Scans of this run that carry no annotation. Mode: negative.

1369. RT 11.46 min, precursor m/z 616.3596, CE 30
mz | I(rel)
:-: | :-:
59.0138 | 12
71.8799 | 4
97.0312 | 6
143.0849 | 4
193.9220 | 3
196.0386 | 12
217.1302 | 4
255.2327 | 78
255.2583 | 5
256.2363 | 77
337.2376 | 29
337.3112 | 100
338.2395 | 37
534.3611 | 22
534.4563 | 22

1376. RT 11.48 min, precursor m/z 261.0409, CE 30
mz | I(rel)
:-: | :-:
59.0139 | 6
80.0708 | 4
97.0276 | 6
97.0336 | 6
129.0210 | 36
130.0172 | 100
131.0136 | 36
217.0350 | 26
218.0314 | 14
243.0318 | 21
261.0419 | 48

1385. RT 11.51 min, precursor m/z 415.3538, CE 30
mz | I(rel)
:-: | :-:
59.0137 | 100
97.0302 | 4
133.0095 | 4
255.2328 | 4
281.2493 | 2
341.2856 | 5
371.2941 | 3

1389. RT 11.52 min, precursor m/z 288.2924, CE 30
mz | I(rel)
:-: | :-:
59.0137 | 6
203.9730 | 1
227.9736 | 1
288.2926 | 100

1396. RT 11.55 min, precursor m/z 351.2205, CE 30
mz | I(rel)
:-: | :-:
255.2331 | 100

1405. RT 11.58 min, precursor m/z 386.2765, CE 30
mz | I(rel)
:-: | :-:
97.0312 | 2
103.0248 | 2
104.0209 | 96
281.2487 | 100
282.2522 | 3

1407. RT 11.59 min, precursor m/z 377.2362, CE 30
mz | I(rel)
:-: | :-:
281.2486 | 100

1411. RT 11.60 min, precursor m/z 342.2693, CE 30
mz | I(rel)
:-: | :-:
97.0333 | 2
281.2486 | 100
282.2524 | 5

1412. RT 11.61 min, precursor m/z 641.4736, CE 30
mz | I(rel)
:-: | :-:
59.0137 | 9
70.9951 | 4
78.9709 | 4
79.9530 | 5
87.0699 | 6
97.0276 | 7
97.0328 | 7
209.8945 | 6
255.2329 | 67
280.8202 | 6
281.2489 | 100
282.2539 | 6
337.2369 | 30
363.2529 | 38
559.4693 | 23

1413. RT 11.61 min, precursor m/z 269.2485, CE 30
mz | I(rel)
:-: | :-:
59.0137 | 1
97.0286 | 1
269.2487 | 100

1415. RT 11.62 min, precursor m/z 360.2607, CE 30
mz | I(rel)
:-: | :-:
97.0273 | 7
97.0322 | 9
104.0209 | 100
247.2417 | 6
255.2331 | 86
282.2518 | 21

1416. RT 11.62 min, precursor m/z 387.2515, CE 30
mz | I(rel)
:-: | :-:
59.0137 | 5
97.0319 | 3
104.0210 | 7
105.0172 | 95
141.0164 | 2
281.2486 | 100
282.2522 | 10
305.2486 | 36
387.2491 | 5

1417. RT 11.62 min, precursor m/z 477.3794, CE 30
mz | I(rel)
:-: | :-:
59.0137 | 100
417.3573 | 2

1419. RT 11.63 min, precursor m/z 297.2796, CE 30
mz | I(rel)
:-: | :-:
93.8761 | 1
97.0279 | 3
164.9837 | 1
183.0121 | 1
201.0141 | 1
248.7981 | 1
297.2797 | 100

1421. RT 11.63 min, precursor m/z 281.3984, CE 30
mz | I(rel)
:-: | :-:
281.1838 | 1
281.2486 | 100
281.3120 | 1

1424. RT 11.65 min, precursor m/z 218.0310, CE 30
mz | I(rel)
:-: | :-:
59.0135 | 1
72.0637 | 6
72.0680 | 3
86.0101 | 2
87.0068 | 3
97.0290 | 3
218.0313 | 100

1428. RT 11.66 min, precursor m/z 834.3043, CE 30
mz | I(rel)
:-: | :-:
59.0137 | 100
97.0283 | 7
109.9251 | 4
140.9555 | 4
190.2158 | 3
263.9869 | 4
282.2805 | 13
284.2968 | 14
328.2867 | 8
426.2664 | 4

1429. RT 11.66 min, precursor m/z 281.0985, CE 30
mz | I(rel)
:-: | :-:
281.2487 | 100
281.3120 | 1

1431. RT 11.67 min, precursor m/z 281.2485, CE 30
mz | I(rel)
:-: | :-:
72.3532 | 1
281.2486 | 100

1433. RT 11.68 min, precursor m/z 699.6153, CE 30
mz | I(rel)
:-: | :-:
281.2487 | 100
441.3128 | 2
612.9719 | 2

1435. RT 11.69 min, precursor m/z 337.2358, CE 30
mz | I(rel)
:-: | :-:
59.0137 | 14
255.2330 | 100
337.2361 | 20

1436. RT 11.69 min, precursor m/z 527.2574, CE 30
mz | I(rel)
:-: | :-:
59.0137 | 32
97.0268 | 9
97.0333 | 14
120.1273 | 5
141.0170 | 30
157.2018 | 5
174.2234 | 5
281.2483 | 100
323.6636 | 6
363.2523 | 70
364.9754 | 6
443.0208 | 5
446.3975 | 6

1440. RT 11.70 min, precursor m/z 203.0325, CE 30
mz | I(rel)
:-: | :-:
59.0137 | 4
121.0295 | 100

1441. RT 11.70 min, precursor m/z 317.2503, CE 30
mz | I(rel)
:-: | :-:
97.0290 | 2
255.2331 | 100
256.2370 | 6

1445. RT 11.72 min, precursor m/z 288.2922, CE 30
mz | I(rel)
:-: | :-:
59.0137 | 6
203.9726 | 1
227.9734 | 1
288.2926 | 100

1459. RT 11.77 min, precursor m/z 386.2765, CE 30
mz | I(rel)
:-: | :-:
59.0138 | 5
97.0308 | 5
103.0247 | 2
104.0209 | 94
281.2485 | 100
282.2515 | 4

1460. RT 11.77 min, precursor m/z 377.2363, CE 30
mz | I(rel)
:-: | :-:
72.0979 | 4
97.0291 | 2
281.2486 | 100

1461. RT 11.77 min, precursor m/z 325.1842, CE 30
mz | I(rel)
:-: | :-:
69.0879 | 1
80.0940 | 1
97.0278 | 1
97.0333 | 1
125.1087 | 1
166.1658 | 1
183.0117 | 3
325.1843 | 100

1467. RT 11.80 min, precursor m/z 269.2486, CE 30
mz | I(rel)
:-: | :-:
269.1882 | 1
269.2486 | 100
269.3086 | 1

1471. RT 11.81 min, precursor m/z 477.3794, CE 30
mz | I(rel)
:-: | :-:
59.0137 | 100

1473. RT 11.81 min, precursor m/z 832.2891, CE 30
mz | I(rel)
:-: | :-:
59.0137 | 100
96.9604 | 8
97.0292 | 13
159.8162 | 8
176.8731 | 8
281.2482 | 8
282.2805 | 33
354.4298 | 8
555.6569 | 8
586.5130 | 7

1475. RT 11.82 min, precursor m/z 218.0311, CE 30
mz | I(rel)
:-: | :-:
54.9088 | 1
59.0137 | 4
60.0170 | 2
86.0104 | 2
87.0066 | 3
97.0314 | 4
119.0079 | 1
158.0129 | 2
165.0452 | 1
175.9954 | 2
186.0543 | 1
200.0200 | 2
218.0313 | 100

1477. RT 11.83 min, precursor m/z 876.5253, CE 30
mz | I(rel)
:-: | :-:
97.0308 | 10
141.0169 | 100
175.1039 | 5
281.2490 | 6
433.1446 | 7
473.5384 | 6

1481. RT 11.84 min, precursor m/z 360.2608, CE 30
mz | I(rel)
:-: | :-:
97.0271 | 9
104.0209 | 100
255.2330 | 62
266.8295 | 9
293.0665 | 8
336.3018 | 8

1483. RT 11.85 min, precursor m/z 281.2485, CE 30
mz | I(rel)
:-: | :-:
72.3542 | 1
281.2486 | 100

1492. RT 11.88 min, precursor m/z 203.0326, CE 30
mz | I(rel)
:-: | :-:
59.0137 | 4
121.0295 | 100

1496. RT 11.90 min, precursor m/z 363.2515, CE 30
mz | I(rel)
:-: | :-:
59.0137 | 10
281.2486 | 100
363.2518 | 18

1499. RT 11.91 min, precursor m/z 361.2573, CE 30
mz | I(rel)
:-: | :-:
59.0139 | 4
97.0285 | 8
104.0208 | 8
105.0173 | 100
255.2329 | 67
277.1436 | 5
279.2328 | 28
306.0615 | 5
326.2688 | 5
357.8252 | 4

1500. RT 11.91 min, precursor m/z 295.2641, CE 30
mz | I(rel)
:-: | :-:
68.9378 | 1
95.0304 | 1
97.0324 | 3
121.0295 | 1
200.8833 | 1
200.9003 | 1
295.2642 | 100

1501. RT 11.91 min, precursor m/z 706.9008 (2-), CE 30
mz | I(rel)
:-: | :-:
115.1550 | 6
126.0563 | 9
146.6848 | 7
169.3950 | 6
187.9430 | 7
220.3979 | 6
236.2118 | 7
243.1584 | 8
254.7957 | 6
290.0880 | 38
460.5390 | 8
632.6323 | 7
784.9730 | 8
1063.6772 | 12
1248.8397 | 10
1354.7832 | 100
1355.7771 | 31

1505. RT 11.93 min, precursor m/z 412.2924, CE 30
mz | I(rel)
:-: | :-:
97.0333 | 4
104.0209 | 39
133.0094 | 4
150.9225 | 4
230.1523 | 5
301.0846 | 4
307.2322 | 8
307.2647 | 100

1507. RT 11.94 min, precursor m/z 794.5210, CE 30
mz | I(rel)
:-: | :-:
59.0137 | 20
81.0347 | 8
83.0503 | 100
97.0291 | 8
127.0402 | 6
145.0509 | 4
195.0698 | 3
255.2329 | 62
257.1761 | 60
371.4078 | 3
529.3235 | 4
720.4825 | 22

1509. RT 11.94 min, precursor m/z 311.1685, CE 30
mz | I(rel)
:-: | :-:
91.0045 | 1
97.0284 | 2
134.9420 | 1
167.7945 | 1
183.0122 | 5
185.2184 | 1
219.1598 | 1
311.1687 | 100

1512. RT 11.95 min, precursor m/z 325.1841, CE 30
mz | I(rel)
:-: | :-:
59.0138 | 1
97.0266 | 5
97.0336 | 6
147.8829 | 1
170.7938 | 1
182.9961 | 1
183.0118 | 3
217.8206 | 1
325.1843 | 100

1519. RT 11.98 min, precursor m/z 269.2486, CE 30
mz | I(rel)
:-: | :-:
269.1879 | 1
269.2487 | 100

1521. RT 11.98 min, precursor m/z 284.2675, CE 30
mz | I(rel)
:-: | :-:
55.8943 | 1
97.0323 | 2
284.2678 | 100

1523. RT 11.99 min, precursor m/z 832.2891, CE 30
mz | I(rel)
:-: | :-:
59.0137 | 100
97.0284 | 6
282.2805 | 33
363.9502 | 5

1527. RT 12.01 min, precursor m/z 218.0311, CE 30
mz | I(rel)
:-: | :-:
59.0137 | 3
86.0105 | 2
97.0315 | 2
122.0340 | 2
157.1402 | 2
158.0119 | 2
175.9962 | 3
218.0311 | 100

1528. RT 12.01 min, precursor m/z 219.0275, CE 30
mz | I(rel)
:-: | :-:
59.0137 | 6
67.0809 | 2
71.9459 | 5
71.9502 | 8
86.0100 | 2
87.0065 | 5
97.0267 | 3
97.0320 | 4
121.0293 | 5
131.0146 | 2
159.0087 | 2
173.0779 | 2
219.0279 | 100

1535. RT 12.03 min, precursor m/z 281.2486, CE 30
mz | I(rel)
:-: | :-:
281.2486 | 100
281.3134 | 1

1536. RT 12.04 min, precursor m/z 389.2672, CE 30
mz | I(rel)
:-: | :-:
59.0137 | 12
97.0302 | 2
105.0173 | 6
283.2649 | 6
307.2268 | 2
307.2644 | 100
307.3010 | 3
389.2675 | 16

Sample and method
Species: Mus musculus
Instrument: Thermo Q Exactive Plus Orbitrap
Time: 48 hours after transfection
Strain: N2A Piezo1 knockout cell line
Material: Neuro2A cells
Method: negative ionization, reversed phase lipidomics
This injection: chromatography: Reversed phase; Agilent InfinityLab Poroshell 120 EC-C18 (100 x 3mm,2.7um)
Title: Analysis of lipid profiles of N2A-Pz1-KO cells expressing tdTOMATO-vector (mock), TMEM120A, or TMEM120B
